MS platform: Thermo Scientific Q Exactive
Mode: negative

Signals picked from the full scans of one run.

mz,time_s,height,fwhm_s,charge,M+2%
134.866,764,4.9e4,115,-,-
161.082,764,3.2e4,224,-,-
224.803,764,3.8e4,37,-,-
204.971,765,5.5e4,86,-,-
202.026,765,5.1e4,43,-,-
97.000,767,7.0e4,17,-,-
165.019,767,1.3e5,53,1,-
105.955,767,4.4e4,14,-,-
174.992,768,1.8e5,79,-,-
131.035,768,9.4e4,57,-,-
143.916,769,1.3e5,46,-,-
173.045,769,9.9e4,360,-,-
140.963,770,1.6e5,6,-,-
115.004,772,7.2e4,39,-,-
177.040,772,5.1e4,16,-,-
103.004,773,3.4e5,16,1,-
203.056,774,5.2e4,18,-,-
98.972,775,4.9e4,12,-,-
189.040,776,5.1e4,16,-,-
240.871,776,3.4e4,7,-,-
175.025,777,6.2e4,9,-,-
205.035,778,3.5e4,15,-,-
78.936,779,3.6e4,14,-,-
173.009,779,3.2e4,29,-,-
140.963,780,1.6e5,14,-,-
96.939,780,1.1e5,12,-,-
83.001,780,4.0e4,22,-,-
98.956,780,3.3e4,13,-,-
116.072,781,2.9e5,67,1,-
294.993,781,1.0e5,19,-,-
281.249,781,8.3e4,2,-,-
505.988,781,8.2e4,15,-,-
303.233,781,6.7e4,2,-,-
279.233,781,6.6e4,2,-,-
196.976,781,5.6e4,8,-,-
299.202,781,5.1e4,5,-,-
120.987,781,4.6e4,20,-,-
131.091,781,3.3e4,32,-,-
184.098,781,8.4e4,29,-,-
194.030,781,3.6e4,15,-,-
196.902,781,3.4e4,10,-,-
111.009,782,2.0e5,24,-,-
141.071,782,1.5e5,4,-,-
114.934,782,5.1e4,17,-,-
158.939,782,2.5e5,16,-,-
141.071,782,1.2e5,4,-,-
129.077,782,5.8e4,8,-,-
117.929,783,1.1e5,15,-,-
134.895,784,1.9e5,17,-,-
176.936,784,1.2e5,22,-,-
160.935,784,9.7e4,15,-,-
236.953,784,7.9e4,13,-,-
192.911,784,6.1e4,12,-,-
136.892,784,5.5e4,17,-,-
159.939,784,5.5e4,14,-,-
336.887,784,4.4e4,30,-,-
78.937,784,3.5e4,10,-,-
195.906,784,1.8e5,15,1,-
196.895,784,1.3e5,12,-,-
115.921,784,5.4e4,11,-,-
154.940,784,3.8e4,22,-,-
96.939,785,9.6e4,4,-,-
156.999,786,1.2e5,24,-,-
314.905,786,4.8e4,23,-,-
174.947,787,3.3e5,33,-,-
140.964,787,8.0e4,7,-,-
194.946,789,2.6e5,25,-,-
254.913,789,3.6e4,20,-,-
97.000,790,1.1e5,9,-,-
159.965,790,9.1e4,22,-,-
98.974,790,6.5e4,39,-,-
83.049,790,3.8e4,42,-,-
78.981,790,3.6e4,22,-,-
156.999,792,1.2e5,10,-,-
155.063,792,3.9e4,16,-,-
96.939,794,9.8e4,10,-,-
129.092,795,7.2e4,536,-,-
111.020,797,3.2e5,3,-,-
117.056,797,2.4e5,3,-,-
116.035,797,2.2e5,3,-,-
130.061,797,2.0e5,3,-,-
130.051,797,1.3e5,3,-,-
269.212,797,1.1e5,3,-,-
124.052,797,1.0e5,3,-,-
92.034,797,9.3e4,3,-,-
158.082,797,9.1e4,3,-,-
144.067,797,9.0e4,3,-,-
90.028,797,7.5e4,3,-,-
99.047,797,7.3e4,3,-,-
297.243,797,6.3e4,4,-,-
118.051,797,5.5e4,2,-,-
83.001,797,5.3e4,13,-,-
172.098,797,5.3e4,3,-,-
271.228,797,4.5e4,4,-,-
127.015,797,4.5e4,2,-,-
102.020,797,3.9e4,4,-,-
116.973,797,3.9e4,3,-,-
88.998,797,3.6e4,4,-,-
141.030,797,3.5e4,7,-,-
141.071,800,1.5e5,6,-,-
140.964,804,1.4e5,6,-,-
156.999,804,1.3e5,14,-,-
105.955,804,3.2e4,6,-,-
141.070,805,1.5e5,22,-,-
155.063,805,4.1e4,26,-,-
140.963,810,1.6e5,9,-,-
98.025,810,2.7e5,3,-,-
293.176,810,1.7e5,3,1,-
116.035,810,1.5e5,3,-,-
130.051,810,8.5e4,3,-,-
269.212,810,8.5e4,3,-,-
144.067,810,7.5e4,3,-,-
92.034,810,5.4e4,3,-,-
141.072,810,5.0e4,4,-,-
153.017,810,4.3e4,3,-,-
118.051,810,4.2e4,3,-,-
221.155,810,3.7e4,6,-,-
76.012,810,3.6e4,3,-,-
158.082,813,7.3e4,3,-,-
144.067,813,5.8e4,3,-,-
271.228,813,5.6e4,3,-,-
173.118,813,5.4e4,3,-,-
172.098,813,4.7e4,5,-,-
255.197,813,4.1e4,5,-,-
179.038,814,2.6e5,195,-,-
98.974,815,3.6e4,8,-,-
96.940,815,3.6e4,7,-,-
140.964,816,8.7e4,6,-,-
124.052,817,1.2e5,3,-,-
99.047,817,7.2e4,3,-,-
158.082,817,6.1e4,3,-,-
271.228,817,5.1e4,3,-,-
154.940,822,4.0e4,19,-,-
141.071,826,1.5e5,5,-,-
97.001,828,5.0e4,10,-,-
140.963,829,1.5e5,9,-,-
96.939,829,5.5e4,10,-,-
155.064,831,3.6e4,4,-,-
171.139,834,1.1e5,537,-,-
143.108,836,1.6e5,537,-,-
140.963,838,1.5e5,4,-,-
154.940,838,4.1e4,6,-,-
98.974,838,3.2e4,8,-,-
141.071,839,1.6e5,6,-,-
97.000,839,5.3e4,18,-,-
155.063,839,4.1e4,10,-,-
140.964,843,1.5e5,3,-,-
154.941,843,4.2e4,5,-,-
83.001,843,3.5e4,9,-,-
156.999,846,1.3e5,45,-,-
154.940,848,4.1e4,11,-,-
140.963,848,1.5e5,8,-,-
97.001,851,3.4e4,9,-,-
141.071,854,1.5e5,17,-,-
140.964,855,1.3e5,4,-,-
154.941,855,3.5e4,8,-,-
158.082,858,6.0e4,3,-,-
172.098,858,4.0e4,3,-,-
141.071,860,1.4e5,3,-,-
156.998,862,1.3e5,13,-,-
155.064,868,3.7e4,10,-,-
105.955,868,3.4e4,15,-,-
116.035,869,3.1e5,3,-,-
117.056,869,2.9e5,3,-,-
130.051,869,1.7e5,3,-,-
140.963,869,1.6e5,13,-,-
144.067,869,1.2e5,3,-,-
112.041,869,1.2e5,3,-,-
92.034,869,1.2e5,3,-,-
124.052,869,1.2e5,3,-,-
158.082,869,1.1e5,3,-,-
118.051,869,1.0e5,4,-,-
100.004,869,7.9e4,3,-,-
72.993,869,7.5e4,3,-,-
172.098,869,6.5e4,4,-,-
99.009,869,6.4e4,18,-,-
127.015,869,6.1e4,4,-,-
83.001,869,6.0e4,8,-,-
153.017,869,5.7e4,3,-,-
143.991,869,5.6e4,129,-,-
116.973,869,4.8e4,3,-,-
165.078,869,4.2e4,12,-,-
141.030,869,4.0e4,5,-,-
102.020,869,3.8e4,4,-,-
181.009,871,6.5e4,133,-,-
141.071,872,1.5e5,12,-,-
105.955,879,3.5e4,8,-,-
156.999,880,1.3e5,44,-,-
140.964,882,1.5e5,8,-,-
154.940,882,4.0e4,20,-,-
140.963,884,1.2e5,7,-,-
141.071,887,1.5e5,5,-,-
155.064,887,4.1e4,28,-,-
105.955,888,3.7e4,6,-,-
141.071,890,1.5e5,5,-,-
204.971,893,5.6e4,110,-,-
141.070,894,1.5e5,6,-,-
246.981,894,4.6e4,115,-,-
141.071,898,1.5e5,5,-,-
140.964,900,1.5e5,2,-,-
